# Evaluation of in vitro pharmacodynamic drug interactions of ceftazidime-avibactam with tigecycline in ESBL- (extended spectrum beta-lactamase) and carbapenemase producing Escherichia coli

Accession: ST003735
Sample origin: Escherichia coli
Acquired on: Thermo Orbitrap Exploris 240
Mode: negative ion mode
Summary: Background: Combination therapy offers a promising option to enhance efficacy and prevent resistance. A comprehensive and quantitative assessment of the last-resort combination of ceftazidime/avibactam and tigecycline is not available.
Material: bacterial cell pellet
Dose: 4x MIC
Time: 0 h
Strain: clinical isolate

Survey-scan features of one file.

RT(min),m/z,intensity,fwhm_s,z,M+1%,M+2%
7.64,223.0440,1.0e5,4,-,-,-
7.64,130.9574,8.9e4,12,-,-,-
7.64,185.9276,8.4e4,2,-,-,-
7.65,156.0435,2.0e6,2,1,5,32
7.65,164.8397,2.0e6,5,-,-,-
7.65,170.8292,9.0e4,8,-,-,-
7.66,136.8634,1.6e5,11,-,-,-
7.66,217.0199,1.0e5,14,-,-,-
7.67,61.0181,1.8e6,13,-,-,-
7.67,249.1265,1.3e5,5,-,-,-
7.67,234.9760,9.5e4,9,-,-,-
7.67,146.0460,8.0e4,8,-,-,-
7.67,189.8612,7.8e4,3,-,-,-
7.68,134.8948,1.0e6,8,-,-,-
7.68,164.8363,9.0e5,14,-,-,-
7.68,176.8263,5.6e5,21,-,-,-
7.68,154.0578,4.5e5,47,-,-,-
7.68,173.8314,4.0e5,8,1,12,-
7.68,180.0879,2.3e5,6,-,-,-
7.68,158.8469,2.2e5,14,-,-,-
7.68,203.0232,1.8e5,11,-,-,-
7.68,181.9529,9.7e4,10,-,-,-
7.68,221.8426,9.0e4,8,-,-,-
7.68,202.0292,8.8e4,5,-,-,-
7.68,261.8925,7.8e4,8,-,-,-
7.69,183.9310,1.3e6,8,1,9,30
7.69,257.8193,7.7e5,6,-,-,-
7.69,255.8222,6.8e5,8,-,-,-
7.69,132.8680,6.2e5,10,-,-,-
7.69,186.9248,4.2e5,8,-,-,-
7.69,259.8163,2.6e5,7,-,-,-
7.69,206.9746,1.7e5,7,1,17,25
7.69,219.8455,1.6e5,8,-,-,-
7.69,123.9022,8.7e4,10,-,-,-
7.70,202.0264,1.8e5,11,1,16,-
7.70,500.6577,1.5e5,14,2,48,-
7.71,156.9910,2.9e5,10,-,-,-
7.71,265.0750,2.1e5,12,1,13,-
7.71,61.9873,8.3e4,8,-,-,-
7.72,141.0171,1.1e6,9,1,5,-
7.72,134.8948,1.0e6,7,-,-,-
7.72,194.9060,2.3e5,11,-,-,-
7.72,179.9557,2.3e5,9,1,16,-
7.72,101.0245,1.0e5,16,-,-,-
7.72,194.9558,8.7e4,14,-,-,-
7.73,159.9056,1.4e6,9,1,9,9
7.73,172.8425,7.8e4,9,-,-,-
7.74,235.9738,1.6e5,11,-,-,-
7.75,217.0032,8.1e5,11,1,6,-
7.75,133.0522,1.6e5,3,-,-,-
7.75,155.9132,1.4e5,3,-,-,-
7.75,275.9817,9.0e4,7,-,-,-
7.76,276.9780,2.9e5,7,-,-,-
7.76,300.9681,1.7e5,6,-,-,-
7.76,311.9122,1.6e5,6,-,-,-
7.77,314.9055,1.9e5,7,-,-,-
7.77,331.9192,1.8e5,7,-,-,-
7.77,278.9750,1.3e5,6,-,-,-
7.80,117.0194,1.8e6,4,-,-,-
7.80,60.0173,1.8e6,2,-,-,-
7.80,275.9354,1.0e5,15,-,-,-
7.82,198.9545,8.1e5,15,-,-,-
7.82,133.0522,5.0e5,4,-,-,-
7.82,197.9581,1.8e5,16,-,-,-
7.84,60.0173,1.0e6,2,-,-,-
7.85,70.9461,1.4e5,9,-,-,-
7.86,89.0245,7.2e5,7,-,-,-
7.86,187.0977,3.5e5,10,1,10,-
7.86,145.0508,2.8e5,9,1,8,-
7.87,73.0295,8.4e5,5,1,3,-
7.87,133.0522,7.1e5,9,-,-,-
7.87,173.0820,2.8e5,11,1,11,-
7.88,116.0355,3.6e5,9,1,6,14
7.88,105.0194,2.8e5,10,-,-,-
7.88,129.0325,1.3e5,9,-,-,-
7.88,129.0195,1.0e5,11,-,-,-
7.88,199.9541,9.5e4,16,-,-,-
7.88,102.0198,9.2e4,13,-,-,-
7.88,215.1290,8.7e4,13,-,-,-
7.88,142.9731,8.3e4,11,-,-,-
7.89,131.0351,3.1e5,10,-,-,-
7.89,99.0089,1.5e5,11,-,-,-
7.89,201.1134,8.9e4,13,-,-,-
7.89,121.0329,8.3e4,8,-,-,-
7.90,112.9857,1.9e5,15,-,-,-
7.90,159.0665,1.6e5,11,-,-,-
7.90,142.0511,1.2e5,16,-,-,-
7.91,89.0245,8.8e5,4,-,-,-
7.91,73.0296,7.7e5,8,-,-,-
7.92,88.0041,2.0e5,13,-,-,-
7.92,135.0314,1.2e5,18,-,-,-
7.92,257.9248,9.5e4,14,-,-,-
7.92,144.0304,9.0e4,11,-,-,-
7.93,258.9211,4.2e5,14,-,-,-
7.93,276.9317,3.5e5,14,-,-,-
7.93,151.0263,1.7e5,12,-,-,-
7.93,145.0620,7.9e4,13,-,-,-
7.94,160.8422,1.8e6,5,-,-,-
7.94,164.8397,9.7e5,5,-,-,-
7.94,330.9191,7.2e5,7,-,-,-
7.94,141.0171,5.7e5,3,-,-,-
7.94,332.9162,3.0e5,7,1,17,8
7.94,252.9417,2.7e5,16,-,-,-
7.94,329.9228,1.9e5,6,-,-,-
7.94,254.9387,1.3e5,16,-,-,-
7.94,98.0248,1.2e5,22,-,-,-
7.94,336.8988,1.2e5,6,-,-,-
7.94,234.9312,1.1e5,17,-,-,-
7.96,60.0173,1.7e6,3,-,-,-
7.96,312.9085,5.0e5,7,1,24,-
7.96,276.9780,3.0e5,6,1,20,53
7.96,286.9121,2.5e5,6,-,-,-
7.96,147.0680,8.9e4,17,-,-,-
7.96,275.9816,7.7e4,4,-,-,-
7.97,208.9347,1.5e6,4,-,-,-
7.97,92.9281,1.1e6,3,-,-,-
7.97,134.8948,1.1e6,7,-,-,-
7.97,94.9251,7.0e5,9,-,-,-
7.97,210.9317,5.4e5,6,-,-,-
7.97,176.9812,2.7e5,11,-,-,-
7.97,250.9817,2.4e5,5,-,-,-
7.97,300.9681,2.0e5,5,-,-,-
7.97,215.0330,1.3e5,6,-,-,-
7.97,288.9091,1.2e5,6,-,-,-
7.97,252.9787,1.1e5,5,-,-,-
7.97,129.0559,1.1e5,23,-,-,-
7.97,178.9784,1.1e5,11,-,-,-
7.97,181.9529,8.2e4,4,-,-,-
7.97,186.1137,8.1e4,40,-,-,-
7.97,146.0460,7.8e4,12,-,-,-
7.98,162.8426,2.1e6,5,-,-,-
7.98,164.8398,1.9e6,3,-,-,-
7.98,159.9056,1.6e6,4,1,6,8
7.98,167.8346,9.9e5,5,1,3,15
7.98,170.0920,7.5e5,45,1,5,-
7.98,166.8351,6.3e5,5,-,-,-
7.98,166.8367,4.0e5,6,-,-,-
7.98,75.0088,4.0e5,15,-,-,-
7.98,194.9060,2.4e5,4,-,-,-
7.98,179.9557,2.4e5,4,-,-,-
7.98,187.0725,2.0e5,4,-,-,-
7.98,87.0088,1.6e5,47,-,-,-
7.98,185.0570,9.8e4,3,-,-,-
7.98,115.0402,8.9e4,14,-,-,-
7.99,174.8291,1.3e6,4,-,-,-
7.99,134.8948,1.1e6,3,-,-,-
7.99,164.8363,8.1e5,3,-,-,-
7.99,186.9248,6.8e5,3,-,-,-
7.99,174.8274,5.7e5,4,1,19,71
7.99,136.8918,3.2e5,6,-,-,-
7.99,206.9747,2.1e5,4,-,-,-
7.99,134.8663,1.9e5,8,-,-,-
7.99,158.8469,1.8e5,4,-,-,-
7.99,183.9273,8.8e4,3,-,-,-
7.99,90.0189,8.8e4,13,-,-,-
7.99,300.7490,7.6e4,3,-,-,-
8.00,257.8193,1.7e6,3,-,-,-
8.00,195.8110,1.6e6,4,-,-,-
8.00,255.8223,1.5e6,3,-,-,-
8.00,132.8680,7.5e5,6,-,-,-
8.00,259.8163,5.2e5,3,-,-,-
8.00,153.8688,4.2e5,4,-,-,-
8.00,134.8650,3.9e5,6,-,-,-
8.00,192.9587,2.5e5,8,-,-,-
8.00,261.8924,2.2e5,3,-,-,-
8.00,189.8616,2.0e5,3,-,-,-
8.00,219.8454,2.0e5,4,-,-,-
8.00,136.8634,2.0e5,6,-,-,-
8.00,167.8369,1.9e5,4,-,-,-
8.00,210.9464,1.7e5,3,-,-,-
8.00,297.2436,1.5e5,84,-,-,-
8.00,119.9471,1.4e5,4,-,-,-
8.00,221.8425,1.3e5,4,-,-,-
8.00,258.8191,1.2e5,3,-,-,-
8.00,164.0719,1.1e5,13,-,-,-
8.00,256.8221,1.0e5,3,-,-,-
8.00,213.8799,9.2e4,3,-,-,-
8.00,119.0351,8.7e4,23,-,-,-
8.00,189.8583,7.9e4,3,-,-,-
8.00,318.7205,7.9e4,4,-,-,-
8.00,85.9997,7.7e4,6,-,-,-
8.01,201.0257,1.7e6,21,-,-,-
8.01,108.9021,4.3e5,8,-,-,-
8.01,110.8991,3.2e5,8,-,-,-
8.01,269.2123,2.8e5,66,-,-,-
8.01,116.9726,2.6e5,9,-,-,-
8.01,155.0020,2.4e5,7,-,-,-
8.01,203.0233,2.2e5,51,-,-,-
8.01,263.8895,1.6e5,3,-,-,-
8.01,187.8612,1.3e5,3,-,-,-
8.01,297.8692,1.3e5,3,-,-,-
8.01,123.9022,1.3e5,4,-,-,-
8.01,105.9895,1.3e5,4,-,-,-
8.01,367.8929,9.0e4,3,-,-,-
8.01,118.9696,8.4e4,9,-,-,-
8.02,146.9661,2.8e5,3,-,-,-
8.04,89.0245,1.0e6,14,-,-,-
8.04,83.0252,5.9e5,13,-,-,-
8.04,102.0562,2.3e5,9,-,-,-
8.04,231.0355,1.3e5,2,-,-,-
8.04,94.9655,7.6e4,2,-,-,-
8.05,235.9738,2.7e5,8,-,-,-
8.05,119.0171,2.1e5,4,-,-,-
8.05,101.0245,1.6e5,21,-,-,-
8.05,352.2135,1.4e5,3,-,-,-
8.05,179.0383,1.3e5,4,-,-,-
8.06,158.9951,3.1e5,3,-,-,-
8.07,156.9858,4.5e5,6,-,-,-
8.07,156.9636,2.4e5,3,-,-,-
8.07,402.8336,9.0e4,6,-,-,-
8.07,304.8562,7.6e4,5,-,-,-
8.08,238.9941,2.9e5,14,-,-,-
8.08,510.9342,1.5e5,10,-,-,-
8.08,818.7848,1.0e5,7,-,-,-
8.08,338.9694,9.5e4,11,-,-,-
8.08,314.8851,8.3e4,8,-,-,-
8.09,328.9007,9.3e5,7,1,8,49
8.09,426.8779,8.9e5,7,1,11,60
8.09,622.8312,3.6e5,7,1,16,78
8.09,143.9787,1.3e5,10,-,-,-
8.09,332.8961,9.5e4,7,-,-,-
8.09,608.8157,8.5e4,6,-,-,-
8.09,510.8387,7.9e4,7,-,-,-
8.10,524.8545,5.8e5,7,-,-,-
8.10,356.9417,2.5e5,6,-,-,-
8.10,230.9235,2.3e5,7,-,-,-
8.10,720.8081,2.1e5,6,-,-,-
8.10,159.9654,2.0e5,16,-,-,-
8.10,430.8732,1.2e5,7,-,-,-
8.10,355.9199,1.1e5,3,-,-,-
8.10,118.9309,1.1e5,7,-,-,-
8.10,728.8783,9.5e4,7,-,-,-
8.10,506.8884,9.4e4,6,-,-,-
8.10,435.9518,8.5e4,9,-,-,-
8.10,232.9209,8.5e4,5,-,-,-
8.10,820.7827,8.3e4,7,-,-,-
8.11,744.8525,7.6e5,6,1,22,56
8.11,534.8834,6.5e5,6,1,12,38
8.11,526.8519,4.0e5,7,1,11,25
8.11,532.9250,3.8e5,9,1,16,23
8.11,454.9179,3.4e5,6,1,10,-
8.11,842.8291,2.6e5,5,1,25,83
8.11,396.9800,2.6e5,11,1,18,-
8.11,494.9568,2.5e5,9,1,27,-
8.11,630.9016,2.0e5,8,1,18,45
8.11,650.8715,1.9e5,6,1,28,-
8.11,730.8369,1.5e5,7,-,-,-
8.11,453.8970,1.1e5,8,-,-,-
8.11,180.0879,1.0e5,11,-,-,-
8.11,412.8625,1.0e5,6,-,-,-
8.11,128.9597,7.9e4,9,-,-,-
8.12,61.0181,2.1e6,14,-,-,-
8.12,436.9067,1.3e6,6,1,11,29
8.12,338.9296,1.2e6,8,1,8,19
8.12,336.9713,7.0e5,11,1,11,-
8.12,632.8601,5.0e5,6,1,16,39
8.12,144.9735,3.2e5,9,-,-,-
8.12,299.0026,3.1e5,16,-,-,-
8.12,240.9524,3.0e5,7,-,-,-
8.12,552.8945,2.6e5,6,1,14,-
8.12,75.0088,1.8e5,34,-,-,-
8.12,722.8057,1.7e5,7,-,-,-
8.12,732.8352,1.1e5,4,-,-,-
8.12,592.9337,8.2e4,9,-,-,-
8.13,748.8488,1.1e5,4,-,-,-
8.13,408.9117,1.1e5,8,-,-,-
8.14,314.9802,1.5e5,20,-,-,-
8.14,398.9778,8.7e4,9,-,-,-
8.15,434.9484,6.8e5,11,-,-,-
8.15,157.0189,2.4e5,6,-,-,-
8.16,412.9576,1.7e5,14,-,-,-
8.16,436.9462,1.3e5,11,-,-,-
8.16,156.9830,8.7e4,8,-,-,-
8.16,496.9546,7.8e4,9,-,-,-
8.19,156.9650,1.4e5,4,-,-,-
8.20,212.1154,1.2e5,6,-,-,-
8.20,420.9328,9.0e4,11,-,-,-
8.20,391.1535,7.6e4,14,1,22,-
8.23,266.0785,8.1e4,11,-,-,-
8.24,221.0308,4.6e5,6,1,7,8
8.24,127.0014,2.9e5,9,-,-,-
8.24,352.2134,1.6e5,8,-,-,-
8.24,179.0383,1.6e5,18,1,9,-
8.25,61.9884,1.4e6,7,-,-,-
8.25,221.1548,8.7e4,8,-,-,-
8.25,85.0296,8.7e4,9,-,-,-
8.25,240.9698,8.4e4,41,-,-,-
8.27,217.0031,1.4e6,11,-,-,-
8.29,234.9760,1.4e5,50,-,-,-
8.31,89.0245,7.0e5,9,-,-,-
8.31,202.0265,1.8e5,51,-,-,-
8.32,117.0195,4.2e5,9,-,-,-
8.33,61.9884,1.7e6,6,-,-,-
8.34,217.0032,1.3e6,23,-,-,-
8.36,83.0251,4.8e5,4,-,-,-
8.37,146.9661,2.2e5,4,-,-,-
8.37,218.0065,8.7e4,41,-,-,-
8.39,83.0252,5.2e5,18,-,-,-
8.41,61.0181,1.8e6,6,-,-,-
8.41,89.0245,6.6e5,4,-,-,-
8.43,162.9401,4.0e5,16,-,-,-
8.43,202.0291,1.0e5,43,-,-,-
8.48,180.9238,9.6e4,17,-,-,-
8.50,61.0182,1.8e6,4,-,-,-
8.51,155.0019,2.1e5,6,-,-,-
8.51,123.9022,1.5e5,33,-,-,-
8.51,179.0383,8.8e4,10,-,-,-
8.52,61.0181,1.9e6,3,-,-,-
8.52,136.8634,9.8e4,16,-,-,-
8.53,89.0245,6.8e5,9,-,-,-
8.53,137.1047,2.8e5,16,-,-,-
8.54,61.0183,1.8e6,2,-,-,-
8.55,73.0296,3.1e5,12,-,-,-
8.57,117.0195,3.1e5,8,-,-,-
8.59,61.0182,1.8e6,4,-,-,-
8.59,132.9466,9.5e4,13,-,-,-
8.60,136.8634,1.1e5,2,-,-,-
8.61,61.0182,1.8e6,6,-,-,-
8.64,61.0182,1.9e6,3,-,-,-
8.64,201.0257,1.4e6,9,-,-,-
8.64,134.8651,2.4e5,22,-,-,-
8.64,112.9857,1.5e5,37,-,-,-
8.66,155.0020,2.1e5,9,-,-,-
8.68,61.0181,1.9e6,6,-,-,-
8.68,125.0180,1.7e5,6,1,7,7
8.68,228.0814,1.1e5,7,-,-,-
8.68,250.9817,8.8e4,18,-,-,-
8.71,61.0182,1.8e6,2,-,-,-
8.72,85.9997,9.3e4,35,-,-,-
8.73,170.0920,3.0e5,11,-,-,-
8.74,217.0032,1.2e6,7,-,-,-
8.74,117.0195,2.9e5,13,-,-,-
8.75,89.0245,5.4e5,7,-,-,-
8.75,132.8680,4.6e5,29,-,-,-
8.75,170.8334,4.3e5,6,-,-,-
8.75,155.0019,2.3e5,9,1,4,-
8.75,172.8303,2.0e5,7,1,9,42
8.75,134.8948,1.6e5,6,-,-,-
8.75,134.8663,1.2e5,6,-,-,-
8.75,65.0146,1.2e5,52,-,-,-
8.75,208.9348,1.2e5,13,-,-,-
8.75,136.8634,1.1e5,9,-,-,-
8.76,168.8364,2.6e5,7,-,-,-
8.77,61.0182,1.9e6,4,-,-,-
8.77,116.9287,8.6e4,12,-,-,-
8.78,119.9471,2.1e5,16,-,-,-
8.79,83.0252,4.4e5,4,-,-,-
8.79,158.9393,1.9e5,11,-,-,-
8.80,61.0181,2.0e6,20,-,-,-
8.80,116.9726,5.1e5,2,-,-,-
8.80,159.0777,4.1e5,4,-,-,-
8.80,244.0552,1.2e5,2,-,-,-
8.81,265.0750,1.6e6,2,1,10,-
8.81,221.0308,1.1e6,2,-,-,-
8.81,320.9971,6.7e5,4,-,-,-
8.81,299.0065,2.3e5,5,-,-,-
8.81,258.1825,1.5e5,6,-,-,-
8.81,85.0296,1.5e5,2,-,-,-
8.81,352.2135,1.3e5,2,-,-,-
8.82,143.9915,1.2e6,4,-,-,-
8.82,403.0006,9.9e5,5,-,-,-
8.82,179.0383,3.3e5,4,-,-,-
8.82,241.0807,2.8e5,2,-,-,-
8.82,472.0039,1.8e5,2,-,-,-
8.82,470.9879,1.2e5,2,-,-,-
8.83,61.2263,1.2e6,2,-,-,-
8.83,567.0059,7.4e5,4,1,18,-
8.83,649.0086,6.8e5,4,-,-,-
8.83,119.0171,4.8e5,4,-,-,-
8.83,731.0117,3.4e5,12,-,-,-
8.83,141.0227,3.3e5,3,-,-,-
8.83,196.9944,2.8e5,2,-,-,-
8.83,381.0100,2.0e5,6,-,-,-
8.84,116.9726,2.1e6,12,-,-,-
8.84,118.9697,8.1e5,6,-,-,-
8.84,608.9908,7.8e5,6,-,-,-
8.84,282.9757,3.2e5,13,-,-,-
8.85,444.9850,1.4e6,9,-,-,-
8.85,305.0343,1.0e6,2,-,-,-
8.85,526.9879,1.0e6,7,-,-,-
8.85,280.9787,8.6e5,7,-,-,-
8.85,79.4495,6.0e5,2,-,-,-
8.85,831.0347,5.6e5,12,2,60,-
8.85,690.9934,4.7e5,10,-,-,-
8.85,772.9960,2.4e5,4,-,-,-
8.86,209.0044,2.0e6,14,-,-,-
8.86,756.0392,1.7e6,7,-,-,-
8.86,305.0945,6.3e5,5,-,-,-
8.86,387.0478,6.1e5,12,-,-,-
8.86,790.0330,4.9e5,9,-,-,-
8.86,610.9873,3.3e5,9,-,-,-
8.86,305.0041,2.9e5,11,-,-,-
8.86,198.9756,2.7e5,14,-,-,-
8.86,117.2577,2.6e5,8,-,-,-
8.86,387.0571,2.1e5,6,-,-,-
8.87,362.9823,1.6e6,10,1,17,40
8.87,879.5453,1.4e6,6,2,86,-
8.87,225.0242,7.7e5,12,-,-,-
8.87,528.9850,4.2e5,7,-,-,-
8.87,117.2585,2.8e5,9,-,-,-
